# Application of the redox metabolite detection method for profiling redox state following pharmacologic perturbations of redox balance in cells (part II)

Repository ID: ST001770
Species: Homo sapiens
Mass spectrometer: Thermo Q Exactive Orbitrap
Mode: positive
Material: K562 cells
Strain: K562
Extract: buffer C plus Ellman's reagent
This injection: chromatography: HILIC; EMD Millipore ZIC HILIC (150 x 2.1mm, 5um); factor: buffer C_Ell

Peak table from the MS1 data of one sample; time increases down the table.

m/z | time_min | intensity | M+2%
217.068 | 6.75 | 1.7e5 | -
190.071 | 6.75 | 1.7e5 | -
283.126 | 6.75 | 1.2e5 | -
123.040 | 6.75 | 1.0e5 | -
358.233 | 6.75 | 9.4e4 | -
372.065 | 6.75 | 8.7e4 | -
374.062 | 6.75 | 8.6e4 | -
128.953 | 6.75 | 7.6e4 | -
111.055 | 6.75 | 7.2e4 | -
147.091 | 6.75 | 6.6e4 | -
336.325 | 6.75 | 5.9e4 | -
460.268 | 6.75 | 5.5e4 | -
242.158 | 6.75 | 5.2e4 | -
282.221 | 6.75 | 4.8e4 | -
708.511 | 6.75 | 4.5e4 | -
152.128 | 6.75 | 4.4e4 | -
230.121 | 6.79 | 1.6e5 | -
194.102 | 6.79 | 1.4e5 | -
383.399 | 6.79 | 1.4e5 | -
560.470 | 6.79 | 1.0e5 | -
198.124 | 6.79 | 8.5e4 | -
418.961 | 6.79 | 6.5e4 | -
632.969 | 6.79 | 6.1e4 | -
205.086 | 6.79 | 6.0e4 | -
268.062 | 6.79 | 5.6e4 | -
158.117 | 6.79 | 5.4e4 | -
186.160 | 6.79 | 4.8e4 | -
278.202 | 6.79 | 4.8e4 | -
130.086 | 6.82 | 8.3e5 | -
208.169 | 6.82 | 1.4e5 | -
194.067 | 6.82 | 9.6e4 | -
265.179 | 6.82 | 6.9e4 | -
447.347 | 6.82 | 5.9e4 | -
228.123 | 6.82 | 5.9e4 | -
200.184 | 6.82 | 4.8e4 | -
204.030 | 6.86 | 4.9e5 | -
187.108 | 6.86 | 3.6e5 | -
440.943 | 6.86 | 2.1e5 | -
216.049 | 6.86 | 1.3e5 | -
747.608 | 6.86 | 1.0e5 | -
